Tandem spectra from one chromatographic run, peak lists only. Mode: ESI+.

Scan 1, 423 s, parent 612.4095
|m/z|Relative intensity|
|---|---|
|395.3636|1000|
|609.9348|435|
|609.4318|423|
|396.3699|406|
|612.4124|281|
|610.4363|234|
|600.9172|125|
|145.1023|87|
|603.9056|84|
|338.0993|69|
|133.0870|64|
|601.4302|61|
|241.1913|57|
|147.1118|54|
|397.3756|54|
|427.3584|54|
|447.3792|54|
|601.9425|50|
|267.1565|48|
|255.2081|46|
|337.1021|46|
|177.1095|45|

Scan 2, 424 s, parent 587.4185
|m/z|Relative intensity|
|---|---|
|587.4229|1000|
|133.0847|103|
|579.4135|93|
|578.9077|72|
|385.3106|48|
|582.8922|48|
|283.1744|41|
|146.0925|38|
|124.0779|35|
|227.1251|35|
|212.8779|33|
|472.2928|33|
|166.1029|32|
|221.1337|32|
|297.2220|32|
|352.2533|32|
|557.8987|32|
|572.9224|32|
|131.0672|30|
|133.0600|30|
|245.1346|30|
|431.2763|30|

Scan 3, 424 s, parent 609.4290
|m/z|Relative intensity|
|---|---|
|395.3672|1000|
|396.3674|613|
|609.4362|387|
|163.0758|319|
|267.1534|258|
|599.3800|161|
|265.1348|154|
|455.2376|151|
|607.4418|151|
|365.1347|136|
|607.3967|136|
|411.3613|133|
|430.3793|118|
|84.9530|108|
|579.4126|104|
|275.2823|100|
|600.9363|100|
|337.1103|97|
|342.6773|97|
|528.8160|97|
|149.0583|93|
|593.9167|93|

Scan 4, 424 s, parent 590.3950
|m/z|Relative intensity|
|---|---|
|587.4197|1000|
|587.9242|700|
|588.4244|566|
|337.1025|359|
|579.4155|204|
|338.1052|188|
|578.9061|177|
|365.1324|148|
|133.0843|120|
|581.3914|112|
|411.3554|98|
|163.1109|78|
|89.0585|76|
|349.6833|76|
|587.2491|76|
|131.0677|73|
|245.1482|73|
|177.1607|70|
|251.1255|70|
|294.0157|70|
|296.2220|70|
|277.1298|67|

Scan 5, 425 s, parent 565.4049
|m/z|Relative intensity|
|---|---|
|565.4098|1000|
|556.8960|191|
|557.3975|144|
|133.0825|70|
|557.9001|64|
|177.1119|61|
|221.1390|61|
|365.1317|58|
|558.3937|49|
|124.0802|46|
|559.3778|43|
|102.0661|39|
|337.1017|38|
|289.1542|35|
|563.3439|34|
|563.3937|33|
|251.1240|30|
|526.2909|28|
|458.2800|27|
|505.2109|27|
|187.1469|26|
|459.2777|26|

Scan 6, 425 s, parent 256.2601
|m/z|Relative intensity|
|---|---|
|256.2620|1000|
|163.0733|176|
|105.0326|80|
|117.0924|54|
|116.1117|39|
|220.2063|34|
|130.1248|33|
|111.0800|32|
|117.0516|30|
|254.1624|30|
|254.2036|30|
|121.1062|29|
|199.1511|29|
|111.1168|28|
|237.0959|28|
|155.0818|26|
|164.0750|26|
|221.1248|26|
|228.2351|26|

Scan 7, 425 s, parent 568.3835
|m/z|Relative intensity|
|---|---|
|565.9125|1000|
|565.4083|786|
|568.3890|711|
|566.4140|422|
|557.3978|419|
|133.0849|312|
|556.8905|263|
|557.8943|240|
|365.1344|165|
|177.1104|139|
|146.0949|136|
|559.3702|113|
|285.2813|104|
|458.7696|92|
|232.1383|87|
|353.0748|78|
|149.0591|75|
|306.1728|75|
|331.2438|75|
|393.3426|75|
|419.1986|75|
|459.7836|75|

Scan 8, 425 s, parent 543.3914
|m/z|Relative intensity|
|---|---|
|543.3955|1000|
|534.8818|399|
|535.3870|219|
|133.0847|148|
|535.8835|96|
|337.1011|87|
|537.3665|80|
|177.1119|77|
|415.8187|59|
|537.8564|49|
|133.0164|45|
|439.2553|45|
|526.3859|45|
|466.2692|42|
|269.2386|37|
|297.2289|34|
|161.1364|33|
|281.0640|33|
|436.7816|33|
|146.0925|31|
|221.1371|31|
|350.2227|31|

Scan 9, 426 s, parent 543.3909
|m/z|Relative intensity|
|---|---|
|543.3974|1000|
|534.8841|197|
|535.3831|151|
|537.8636|63|
|133.0859|55|
|535.8890|41|
|337.1001|36|
|536.3856|35|
|536.8854|32|
|537.3626|28|
|177.1096|27|
|393.7964|27|
|479.2301|27|
|221.1360|25|
|124.0809|25|
|436.7701|25|
|261.1085|23|
|117.0921|21|
|329.3042|21|
|541.3698|21|
|535.3010|20|
|540.4340|20|

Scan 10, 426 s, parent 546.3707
|m/z|Relative intensity|
|---|---|
|543.8955|1000|
|543.3939|881|
|546.3749|624|
|535.3817|589|
|544.3982|478|
|534.8831|364|
|337.1021|208|
|177.1117|168|
|333.1890|128|
|439.2446|111|
|436.7815|109|
|133.0826|106|
|537.3576|104|
|535.8842|99|
|525.3633|92|
|428.2457|90|
|285.2812|83|
|233.0744|78|
|271.1162|78|
|254.1404|73|
|199.1175|69|
|221.1419|69|

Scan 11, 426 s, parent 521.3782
|m/z|Relative intensity|
|---|---|
|521.3827|1000|
|512.8693|514|
|513.3735|239|
|515.3455|187|
|133.0849|88|
|124.0795|64|
|515.8536|60|
|365.1365|54|
|513.8760|54|
|414.7611|46|
|377.2092|43|
|163.0729|42|
|349.7803|41|
|513.2870|41|
|519.3280|41|
|328.2655|37|
|252.1665|36|
|479.9299|36|
|349.1856|35|
|257.2272|34|
|131.0724|33|
|407.2445|33|

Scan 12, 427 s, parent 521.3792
|m/z|Relative intensity|
|---|---|
|521.3843|1000|
|512.8718|335|
|513.3726|329|
|513.8734|127|
|133.0845|86|
|515.8495|60|
|414.7717|46|
|124.0794|43|
|515.3470|41|
|177.1119|39|
|329.3008|37|
|285.2815|28|
|516.3388|27|
|415.2578|26|
|306.2496|25|
|491.3509|25|
|514.3798|24|
|519.3348|20|
|134.0872|20|
|243.1492|20|
|178.1122|19|
|339.7544|19|

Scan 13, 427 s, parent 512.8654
|m/z|Relative intensity|
|---|---|
|512.8715|1000|
|133.0851|239|
|414.7665|224|
|504.3579|224|
|243.1471|205|
|124.0803|193|
|406.2429|159|
|504.8589|148|
|265.1586|144|
|350.2751|136|
|371.8059|125|
|355.3164|121|
|350.7180|117|
|511.2894|117|
|177.1101|110|
|230.1526|110|
|244.1584|110|
|391.3385|110|
|510.3582|106|
|221.1425|102|
|394.3096|102|
|490.8541|102|

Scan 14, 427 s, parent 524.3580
|m/z|Relative intensity|
|---|---|
|521.3833|1000|
|521.8828|995|
|524.3617|556|
|512.8661|499|
|513.3688|494|
|522.3824|494|
|133.0847|302|
|515.8473|302|
|513.8735|264|
|365.1349|215|
|515.3480|158|
|516.3521|140|
|414.7557|137|
|285.2787|129|
|221.1399|116|
|415.2621|114|
|333.1903|111|
|327.7615|106|
|178.1148|88|
|399.2618|88|
|127.0746|85|
|340.2273|85|

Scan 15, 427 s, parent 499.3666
|m/z|Relative intensity|
|---|---|
|499.3683|1000|
|490.8578|760|
|491.3608|401|
|491.8591|278|
|133.0856|138|
|493.3379|129|
|261.1082|125|
|392.7484|93|
|337.1088|74|
|177.1147|65|
|493.8414|52|
|167.0679|45|
|285.2740|43|
|327.7579|42|
|365.1384|41|
|102.0660|40|
|340.7005|38|
|349.7841|38|
|393.2460|38|
|457.6550|37|
|482.3367|37|
|196.0881|36|

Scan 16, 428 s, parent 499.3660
|m/z|Relative intensity|
|---|---|
|499.3705|1000|
|490.8569|845|
|491.3576|476|
|491.8567|223|
|493.8336|144|
|493.3362|142|
|261.1055|118|
|392.7484|86|
|285.2815|85|
|177.1090|73|
|384.2345|67|
|337.1069|64|
|133.0853|60|
|393.2433|49|
|497.3528|42|
|352.7462|40|
|395.2574|39|
|393.7473|38|
|447.3274|38|
|221.1369|38|
|320.1868|36|
|491.4260|36|

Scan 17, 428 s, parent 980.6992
|m/z|Relative intensity|
|---|---|
|980.7063|1000|
|963.6779|105|
|978.5269|53|
|183.1272|50|
|533.3431|41|
|615.7478|41|
|977.6254|41|
|244.0775|40|
|854.1281|40|
|183.0949|38|
|644.5428|38|
|508.2769|37|
|646.8111|37|
|167.0807|35|
|181.0989|35|
|221.1042|35|
|177.1052|34|
|447.1802|34|
|720.4704|34|
|286.1768|32|
|469.3224|32|
|505.4167|32|

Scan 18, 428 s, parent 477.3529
|m/z|Relative intensity|
|---|---|
|468.8427|1000|
|477.3584|605|
|469.3479|391|
|471.8254|195|
|471.3219|158|
|469.8441|119|
|133.0831|116|
|472.3215|112|
|370.7378|103|
|265.1654|82|
|470.3479|82|
|372.2885|80|
|177.1141|70|
|327.7560|65|
|252.1664|59|
|460.8403|59|
|102.0648|57|
|111.1210|57|
|199.1241|56|
|299.0613|56|
|285.2709|55|
|441.3195|52|

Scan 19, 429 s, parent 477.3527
|m/z|Relative intensity|
|---|---|
|477.3567|1000|
|468.8433|940|
|469.3439|622|
|471.3197|223|
|469.8454|159|
|471.8184|129|
|370.7336|117|
|362.2192|99|
|177.1099|92|
|265.1673|76|
|460.3308|70|
|243.1479|63|
|362.7219|60|
|188.1001|55|
|472.3261|54|
|276.1557|50|
|371.2393|46|
|470.3492|41|
|286.2868|40|
|199.1269|39|
|295.6942|37|
|317.7002|37|

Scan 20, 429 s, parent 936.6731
|m/z|Relative intensity|
|---|---|
|936.6807|1000|
|919.6578|100|
|203.0786|51|
|772.0919|51|
|327.2875|43|
|812.5780|39|
|642.2983|38|
|285.2833|37|
|105.0693|35|
|119.9168|35|
|920.6555|35|
|934.6958|35|
|297.2118|34|
|842.5867|32|
|133.0882|30|
|165.0821|30|
|193.1010|30|
|227.0832|30|
|395.3593|30|
|479.3983|30|
|852.3970|30|
|115.0768|29|

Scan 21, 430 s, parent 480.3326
|m/z|Relative intensity|
|---|---|
|477.3564|1000|
|468.8428|856|
|477.8573|699|
|471.3214|695|
|469.3478|660|
|480.3368|506|
|471.8229|356|
|469.8485|289|
|177.1088|224|
|478.3611|221|
|472.3257|212|
|141.1145|202|
|362.7188|192|
|470.8568|147|
|362.2152|138|
|370.7375|128|
|421.2393|125|
|232.1261|119|
|289.1644|119|
|470.3481|115|
|178.1093|109|
|133.0846|106|

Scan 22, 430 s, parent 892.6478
|m/z|Relative intensity|
|---|---|
|892.6542|1000|
|875.6255|63|
|133.0844|43|
|876.6400|32|
|177.1134|30|
|329.3088|20|
|441.2508|17|
|889.5673|16|
|285.2807|15|
|877.6221|15|
|723.4135|14|
|95.0512|14|
|839.9687|13|
|748.5742|13|
|754.7827|13|
|142.0738|12|
|274.0357|12|
|331.3162|12|
|383.2625|12|
|442.2704|12|
|810.5390|12|
|218.1078|12|

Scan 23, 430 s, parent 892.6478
|m/z|Relative intensity|
|---|---|
|892.6571|1000|
|875.6323|84|
|133.0853|67|
|876.6316|46|
|395.3600|33|
|177.1098|28|
|329.3023|25|
|221.1359|22|
|265.1680|22|
|197.2274|20|
|890.5255|20|
|889.5162|18|
|441.2686|17|
|875.7263|16|
|383.3715|15|
|890.5712|15|
|285.2778|15|
|373.3363|14|
|634.5471|13|
|93.0709|13|
|117.0885|13|
|227.1161|13|

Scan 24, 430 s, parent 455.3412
|m/z|Relative intensity|
|---|---|
|446.8309|1000|
|447.3310|644|
|455.3455|613|
|449.3061|300|
|447.8358|147|
|348.7203|129|
|448.3312|99|
|449.8102|97|
|133.0844|89|
|285.2771|86|
|351.2079|74|
|177.1075|73|
|199.1214|73|
|450.3058|73|
|438.3202|61|
|453.3283|61|
|325.2838|59|
|340.2015|59|
|340.7113|54|
|453.3648|54|
|245.2211|53|
|438.8168|53|

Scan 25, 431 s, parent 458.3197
|m/z|Relative intensity|
|---|---|
|449.3063|1000|
|449.8094|771|
|447.3290|491|
|446.8300|480|
|458.3239|407|
|450.3112|396|
|447.8328|342|
|351.1981|338|
|133.0857|255|
|455.3452|225|
|351.7005|211|
|448.3281|146|
|329.3113|138|
|423.3568|138|
|438.3202|138|
|421.3506|135|
|439.3474|135|
|455.8435|135|
|252.1663|127|
|340.2059|124|
|340.2489|124|
|296.2186|120|

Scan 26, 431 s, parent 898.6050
|m/z|Relative intensity|
|---|---|
|898.6127|1000|
|895.6614|408|
|894.6619|333|
|896.5347|287|
|560.3481|190|
|473.2672|149|
|671.2368|149|
|229.0347|144|
|259.0541|144|
|562.9678|144|
|265.0823|138|
|557.3431|138|
|708.6929|138|
|97.1032|127|
|233.1086|127|
|246.0225|127|
|572.7178|127|
|629.3942|127|
|843.4871|127|
|891.4581|127|
|894.7616|127|
|895.5187|127|

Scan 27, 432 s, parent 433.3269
|m/z|Relative intensity|
|---|---|
|424.8177|1000|
|425.3140|840|
|427.2924|524|
|427.7974|486|
|433.3258|337|
|133.0850|289|
|428.2961|214|
|329.1844|184|
|177.1109|163|
|425.8156|160|
|163.0829|153|
|416.3064|133|
|326.7046|119|
|277.0924|112|
|341.7614|109|
|352.7534|109|
|111.0748|105|
|426.3187|105|
|318.2010|99|
|405.2741|99|
|199.1286|95|
|303.2158|95|

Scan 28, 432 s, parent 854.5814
|m/z|Relative intensity|
|---|---|
|854.5894|1000|
|850.6249|272|
|851.6393|254|
|161.1136|101|
|501.4995|75|
|221.1277|72|
|355.0198|72|
|197.0439|69|
|327.2321|69|
|505.2241|69|
|229.0707|66|
|397.2002|66|
|405.2444|66|
|443.2574|66|
|515.3469|66|
|562.1989|66|
|123.0771|64|
|369.2753|64|
|429.2883|64|
|636.4112|64|
|852.6032|64|
|212.0953|61|

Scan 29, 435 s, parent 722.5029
|m/z|Relative intensity|
|---|---|
|722.5090|1000|
|719.5609|165|
|718.5583|140|
|365.1296|43|
|702.5389|40|
|719.4719|40|
|720.5609|36|
|111.1147|32|
|182.0901|32|
|283.1444|32|
|466.2821|31|
|126.1371|30|
|199.1230|30|
|331.1787|30|
|425.2448|30|
|703.5632|30|
|704.5233|30|
|95.0841|28|
|109.0143|28|
|191.1381|28|
|323.0880|28|
|404.4487|28|

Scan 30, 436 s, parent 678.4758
|m/z|Relative intensity|
|---|---|
|678.4843|1000|
|365.1345|900|
|337.1035|536|
|366.1351|189|
|674.5281|152|
|675.5394|93|
|338.1055|73|
|676.4841|50|
|367.1362|46|
|657.4772|46|
|657.5086|45|
|658.4976|38|
|151.1213|37|
|337.1754|31|
|139.0731|27|
|107.0821|26|
|323.1702|26|
|398.6519|26|
|513.4515|26|
|189.0885|25|
|368.1302|25|
|383.2204|25|

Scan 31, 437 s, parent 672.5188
|m/z|Relative intensity|
|---|---|
|672.5256|1000|
|655.4959|281|
|656.4991|96|
|133.0832|71|
|329.3030|39|
|177.1104|27|
|567.4502|24|
|343.1555|23|
|459.2751|23|
|163.0744|22|
|285.2761|22|
|612.4593|21|
|417.3636|21|
|655.4152|20|
|221.1352|16|
|657.5059|16|
|195.1204|16|
|117.0870|15|
|149.0553|15|
|391.3384|15|
|434.4658|15|
|103.0776|14|

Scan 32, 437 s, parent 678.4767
|m/z|Relative intensity|
|---|---|
|365.1351|1000|
|337.1042|402|
|678.4797|270|
|366.1379|189|
|338.1082|114|
|335.1867|58|
|163.0755|50|
|658.5087|46|
|165.0899|41|
|417.3976|41|
|641.4374|41|
|105.0336|39|
|251.1194|39|
|265.7271|39|
|676.4109|39|
|243.1011|37|
|372.2387|35|
|111.1169|34|
|171.0989|33|
|173.0280|33|
|609.3856|33|
|168.0896|31|

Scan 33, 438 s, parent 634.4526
|m/z|Relative intensity|
|---|---|
|634.4565|1000|
|631.5074|102|
|632.5053|70|
|613.4807|67|
|295.1420|50|
|631.4090|42|
|225.1103|39|
|119.0866|38|
|249.1887|38|
|630.5109|35|
|121.0976|33|
|175.0975|33|
|178.1121|33|
|431.3782|33|
|370.2277|31|
|579.8583|31|
|95.0493|30|
|135.0882|30|
|252.1665|30|
|335.1853|30|
|528.8211|30|
|147.1060|29|

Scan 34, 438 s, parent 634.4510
|m/z|Relative intensity|
|---|---|
|634.4529|1000|
|365.1384|201|
|337.1019|147|
|443.3439|147|
|190.1262|138|
|631.5070|138|
|420.2335|129|
|392.3026|125|
|201.1257|116|
|99.0822|112|
|137.0921|112|
|219.0957|107|
|279.1909|107|
|343.1378|107|
|185.1155|103|
|235.1622|103|
|121.1020|98|
|277.1085|98|
|432.3881|98|
|631.3967|98|
|177.1291|94|
|225.1133|94|

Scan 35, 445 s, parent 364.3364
|m/z|Relative intensity|
|---|---|
|151.0967|1000|
|347.3167|894|
|133.0846|512|
|243.0975|482|
|197.2251|382|
|152.0997|241|
|164.0783|188|
|163.0737|141|
|198.2296|141|
|250.0970|141|
|253.1213|141|
|225.1555|135|
|105.0716|129|
|139.1485|129|
|143.0855|129|
|304.1141|129|
|141.1089|124|
|154.0984|124|
|226.9730|124|
|362.7306|124|
|349.3249|118|
|165.0841|100|

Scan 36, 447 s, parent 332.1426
|m/z|Relative intensity|
|---|---|
|149.0589|1000|
|105.0323|175|
|150.0627|136|
|106.0381|42|
|134.1057|36|
|237.0594|30|
|245.2313|29|
|271.0295|29|
|315.1168|29|
|185.1155|28|
|313.2758|28|
|215.1117|26|
|221.9210|26|
|267.0933|25|
|325.7059|25|

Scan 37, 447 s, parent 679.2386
|m/z|Relative intensity|
|---|---|
|365.1339|1000|
|337.1027|489|
|338.1081|177|
|366.1386|177|
|365.1916|57|
|367.1394|44|
|145.0228|41|
|424.2822|41|
|227.1403|38|
|163.0755|37|
|287.2003|35|
|402.1692|35|
|454.3164|35|
|223.0944|34|
|337.1794|34|
|367.1813|34|
|417.2312|34|
|118.0713|33|
|217.9583|33|
|337.0005|33|
|340.1063|33|
|390.2694|33|

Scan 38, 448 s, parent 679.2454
|m/z|Relative intensity|
|---|---|
|365.1357|1000|
|337.1032|506|
|366.1354|319|
|338.1058|183|
|677.4402|84|
|339.1125|63|
|367.1441|60|
|301.1667|46|
|538.3690|46|
|255.1651|43|
|373.1599|43|
|675.4521|43|
|105.0306|41|
|283.2684|41|
|349.2303|41|
|573.2656|41|
|218.1139|40|
|481.2680|40|
|150.0650|38|
|97.0680|36|
|243.1033|36|
|274.2564|36|

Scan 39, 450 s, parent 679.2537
|m/z|Relative intensity|
|---|---|
|365.1347|1000|
|337.1022|540|
|366.1361|423|
|338.1076|124|
|105.0320|53|
|677.4481|45|
|367.1385|44|
|677.4096|41|
|109.1046|38|
|249.2201|37|
|496.4507|37|
|167.1039|35|
|189.1679|35|
|209.0490|35|
|235.0921|35|
|467.3434|35|
|582.3121|35|
|155.1463|34|
|211.1412|34|
|275.2121|34|
|181.1204|32|
|214.2262|32|

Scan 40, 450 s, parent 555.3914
|m/z|Relative intensity|
|---|---|
|555.3964|1000|
|309.2765|974|
|310.2796|424|
|547.3905|340|
|546.8845|295|
|553.3682|236|
|539.3989|188|
|547.8945|170|
|550.3670|166|
|261.1098|148|
|521.3771|144|
|478.3245|125|
|519.4089|125|
|549.8558|125|
|137.0945|118|
|523.3660|118|
|299.2585|100|
|109.0996|96|
|149.0974|96|
|540.3983|96|
|471.2027|92|
|209.1239|89|

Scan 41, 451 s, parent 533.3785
|m/z|Relative intensity|
|---|---|
|309.2783|1000|
|533.3846|653|
|524.8683|399|
|525.3823|359|
|337.1094|268|
|310.2849|198|
|527.8481|184|
|525.8816|175|
|531.3373|120|
|325.2007|114|
|133.0882|96|
|313.2762|90|
|163.0768|87|
|527.3623|87|
|293.1288|85|
|528.3631|82|
|121.1022|79|
|177.1003|73|
|287.1907|73|
|505.9588|73|
|112.1190|70|
|124.0760|70|

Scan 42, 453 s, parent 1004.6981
|m/z|Relative intensity|
|---|---|
|1004.7079|1000|
|309.2755|795|
|310.2819|283|
|123.0813|104|
|177.1154|99|
|988.6917|85|
|987.6769|78|
|907.7146|74|
|179.0874|71|
|311.2878|71|
|203.1383|65|
|95.0862|62|
|143.0842|62|
|166.1236|62|
|898.1262|62|
|116.0644|60|
|660.1527|60|
|741.3309|60|
|809.7083|60|
|133.0828|55|
|175.0845|55|
|194.1054|55|

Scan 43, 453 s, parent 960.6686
|m/z|Relative intensity|
|---|---|
|960.6810|1000|
|309.2773|950|
|133.0854|180|
|310.2798|155|
|121.0983|124|
|495.3274|102|
|734.0034|96|
|227.1314|84|
|313.2654|84|
|399.3078|81|
|958.6484|81|
|123.1188|78|
|133.0648|78|
|183.1113|78|
|211.0575|78|
|593.3993|78|
|863.1238|75|
|355.3203|71|
|387.2043|71|
|514.3555|71|
|108.0886|68|
|142.9450|68|

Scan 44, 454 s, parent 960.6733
|m/z|Relative intensity|
|---|---|
|960.6799|1000|
|309.2749|468|
|310.2789|143|
|943.6601|49|
|944.6508|49|
|107.0860|42|
|441.3724|37|
|353.2945|31|
|111.0704|30|
|120.0820|30|
|385.7763|30|
|592.7968|30|
|200.1310|28|
|391.2350|28|
|507.3303|28|
|133.0830|27|
|333.2580|27|
|338.1063|27|
|365.1338|27|
|143.0848|26|
|209.1203|26|
|252.1279|26|

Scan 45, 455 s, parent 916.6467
|m/z|Relative intensity|
|---|---|
|916.6548|1000|
|309.2772|621|
|310.2805|177|
|899.6273|105|
|900.6257|51|
|221.1364|45|
|565.9525|36|
|291.2673|33|
|335.2913|30|
|337.1074|29|
|438.3650|29|
|251.1604|28|
|677.9587|26|
|681.9719|26|
|790.0086|26|
|913.5827|26|
|117.0751|24|
|265.1640|24|
|277.2126|24|
|231.0971|23|
|223.1098|23|
|854.5276|23|

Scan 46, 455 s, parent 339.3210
|m/z|Relative intensity|
|---|---|
|337.1015|1000|
|163.0735|79|
|200.1818|63|
|310.1966|56|
|125.1319|54|
|147.1178|54|
|149.1310|49|
|165.1665|49|
|224.1534|49|
|303.1533|49|
|303.3065|49|
|321.1714|49|
|121.1017|47|
|132.0961|47|
|177.0864|47|
|105.0326|44|
|267.2032|44|
|307.1925|44|
|105.0701|37|
|322.3214|30|

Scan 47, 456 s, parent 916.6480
|m/z|Relative intensity|
|---|---|
|916.6562|1000|
|309.2777|545|
|463.3777|130|
|310.2774|127|
|899.6221|121|
|177.1134|118|
|300.2893|112|
|133.0992|106|
|365.1386|106|
|325.2363|91|
|509.3314|91|
|677.9727|91|
|672.8821|88|
|312.2774|82|
|629.4062|82|
|111.1212|79|
|411.2912|79|
|900.6605|79|
|199.1402|76|
|138.0915|73|
|139.1132|73|
|315.2003|73|

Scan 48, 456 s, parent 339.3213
|m/z|Relative intensity|
|---|---|
|337.1028|1000|
|303.2995|146|
|321.3112|130|
|167.1503|80|
|97.0681|71|
|191.1786|71|
|140.1210|66|
|321.6927|66|
|135.1133|59|
|205.1951|59|
|209.2160|59|
|131.9777|57|
|163.0730|57|
|209.1815|57|
|121.0989|52|
|125.0967|52|
|149.1280|52|
|157.1190|52|
|113.0957|50|
|163.1496|50|
|167.1091|50|
|185.1130|50|

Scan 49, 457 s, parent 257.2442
|m/z|Relative intensity|
|---|---|
|257.2448|1000|
|163.0763|188|
|125.0949|146|
|139.1131|134|
|103.0758|118|
|105.0319|116|
|163.1433|113|
|201.1774|113|
|97.1017|105|
|107.0844|100|
|187.1692|100|
|117.0883|98|
|135.1168|95|
|131.1063|90|
|149.1272|90|
|215.1955|80|
|125.1322|72|
|202.1885|72|
|118.0885|69|
|115.1110|64|
|163.1059|64|
|146.1262|62|

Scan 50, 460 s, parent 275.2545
|m/z|Relative intensity|
|---|---|
|257.2462|1000|
|275.2576|282|
|258.2500|141|
|103.0750|104|
|145.1248|95|
|237.2224|90|
|157.1251|67|
|221.0334|58|
|209.1813|55|
|95.0814|53|
|125.0989|53|
|131.1088|53|
|185.8873|53|
|215.9641|53|
|255.1970|53|
|271.1670|53|
|102.1050|51|
|195.1705|51|
|241.1728|51|
|160.1437|48|
|173.1501|48|
|183.1704|48|

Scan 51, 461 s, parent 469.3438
|m/z|Relative intensity|
|---|---|
|467.4915|1000|
|261.1857|822|
|213.1851|644|
|451.4823|622|
|119.1243|578|
|258.2440|578|
|285.2926|578|
|295.3208|533|
|144.1123|511|
|189.2168|511|
|233.1512|511|
|249.1828|511|
|313.3783|511|
|152.1291|489|
|223.1600|489|
|309.3783|489|
|425.4707|489|
|155.1310|466|
|175.1555|466|
|177.1540|466|
|131.1275|444|
|325.3783|444|

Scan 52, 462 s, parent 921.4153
|m/z|Relative intensity|
|---|---|
|177.2018|1000|
|545.5782|507|
|105.0997|489|
|918.0466|489|
|799.8949|362|
|919.0473|312|
|377.4341|244|
|178.2024|240|
|678.3990|235|
|599.6578|222|
|111.1145|217|
|800.8986|186|
|919.2568|172|
|510.6752|167|
|676.4126|158|
|123.1224|149|
|320.1339|145|
|255.3137|140|
|378.4374|136|
|790.4938|136|
|447.4803|131|
|389.4404|127|

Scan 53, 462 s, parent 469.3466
|m/z|Relative intensity|
|---|---|
|261.2742|1000|
|205.2508|672|
|213.2465|672|
|157.1888|426|
|167.2071|377|
|111.1453|361|
|211.2257|361|
|313.3367|361|
|451.5535|361|
|175.2018|344|
|207.2631|344|
|449.3965|344|
|141.1744|328|
|183.2244|312|
|281.1221|312|
|449.6609|312|
|119.1610|279|
|450.6640|279|

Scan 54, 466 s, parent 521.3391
|m/z|Relative intensity|
|---|---|
|245.1827|1000|
|313.3321|911|
|483.4544|478|
|227.1706|472|
|484.4600|409|
|314.3307|278|
|309.3349|260|
|246.1893|167|
|519.4188|137|
|125.1185|119|
|519.4716|116|
|485.4653|102|
|228.1753|99|
|519.4354|96|
|176.7943|84|
|163.1057|81|
|277.1534|81|
|107.1068|72|
|109.1225|72|
|137.1525|72|
|205.1647|72|
|311.1941|72|

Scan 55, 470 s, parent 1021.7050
|m/z|Relative intensity|
|---|---|
|523.3576|1000|
|521.3414|436|
|524.3609|311|
|483.3659|208|
|522.3444|186|
|518.4048|100|
|484.3703|91|
|227.1271|81|
|313.2711|73|
|245.1359|71|
|501.3769|57|
|525.3647|47|
|519.4078|43|
|171.1014|36|
|125.0958|28|
|209.0741|24|
|502.3702|23|
|228.1325|21|

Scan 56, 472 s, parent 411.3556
|m/z|Relative intensity|
|---|---|
|411.3600|1000|
|95.0866|119|
|177.1634|92|
|125.1388|86|
|107.0492|83|
|368.3553|83|
|395.3825|83|
|111.0749|74|
|135.1159|74|
|157.1112|74|
|141.0708|71|
|163.1439|71|
|160.1159|68|
|394.3406|68|
|409.2126|68|
|171.1162|65|
|201.1312|65|
|259.2206|65|
|359.2883|65|
|367.3448|65|
|177.0919|62|
|289.2861|62|

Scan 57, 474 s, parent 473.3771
|m/z|Relative intensity|
|---|---|
|455.3721|1000|
|313.2755|363|
|456.3703|233|
|217.1428|223|
|314.2776|177|
|239.2370|147|
|261.1087|147|
|431.3821|97|
|457.3784|97|
|173.0932|80|
|122.1038|77|
|189.0912|77|
|199.1342|77|
|223.1635|77|
|325.2321|77|
|365.3356|77|
|413.3828|77|
|107.0887|73|
|147.1131|73|
|203.1749|73|
|249.1414|73|
|111.1105|70|

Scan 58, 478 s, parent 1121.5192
|m/z|Relative intensity|
|---|---|
|1121.5312|1000|
|1117.5657|157|
|105.0313|151|
|201.1109|112|
|545.2395|108|
|111.0441|104|
|745.3575|102|
|377.1948|100|
|546.2363|100|
|600.2897|88|
|177.0879|79|
|599.2753|77|
|1118.5774|69|
|800.4060|65|
|623.4138|63|
|799.3815|59|
|999.4788|59|
|1079.2645|57|
|237.1451|53|
|247.1279|53|
|760.8201|53|
|119.0866|51|

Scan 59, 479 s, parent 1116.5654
|m/z|Relative intensity|
|---|---|
|177.0921|1000|
|1116.5709|914|
|377.1974|490|
|401.2263|461|
|945.4384|442|
|201.1189|375|
|1114.5706|375|
|105.0311|356|
|745.3353|308|
|255.1572|279|
|799.3919|279|
|545.2273|269|
|342.2104|260|
|115.0577|250|
|599.2833|240|
|121.1042|231|
|274.1762|231|
|523.3946|231|
|533.3893|231|
|999.5002|231|
|179.0856|221|
|209.1088|221|

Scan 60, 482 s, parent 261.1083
|m/z|Relative intensity|
|---|---|
|261.1079|1000|
|209.1542|125|
|197.0466|69|
|231.1395|69|
|181.0772|65|
|207.1341|65|
|113.0573|62|
|123.0810|62|
|217.8757|62|
|225.1608|59|

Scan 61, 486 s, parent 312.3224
|m/z|Relative intensity|
|---|---|
|312.3232|1000|
|149.0581|141|
|105.0347|27|
|297.1843|24|
|141.0610|23|
|141.1274|23|
|250.0742|23|
|275.1920|23|
|149.0801|22|
|259.2045|22|
|109.0953|20|
|150.1331|20|
|185.0396|20|
|242.1708|20|
|279.1175|20|
|165.1229|19|
|181.1175|19|
|193.1673|19|
|223.0952|19|

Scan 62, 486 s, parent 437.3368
|m/z|Relative intensity|
|---|---|
|437.3384|1000|
|173.1278|81|
|223.1414|76|
|191.1829|74|
|225.1232|71|
|195.1174|55|
|116.0535|53|
|171.1199|53|
|213.1305|50|
|135.1250|45|
|147.1170|45|
|163.1464|45|
|189.1204|45|
|109.1023|43|
|159.0835|43|
|159.1125|43|
|307.2435|43|
|263.1688|41|
|149.0971|40|
|233.1864|40|
|252.1484|40|
|254.1401|40|

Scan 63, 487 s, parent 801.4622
|m/z|Relative intensity|
|---|---|
|459.3204|1000|
|365.1353|530|
|460.3226|406|
|337.0975|193|
|801.4731|135|
|366.1359|91|
|429.2865|88|
|438.3263|86|
|462.3235|83|
|666.3881|83|
|134.0963|69|
|461.3397|69|
|207.1130|66|
|261.1061|66|
|267.1612|66|
|323.1630|66|
|352.8618|64|
|403.2220|64|
|437.3396|64|
|459.4801|64|
|507.3715|64|
|163.0753|61|

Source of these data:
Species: Homo sapiens
Instrument: maXis
Run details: material: skin swab
Title: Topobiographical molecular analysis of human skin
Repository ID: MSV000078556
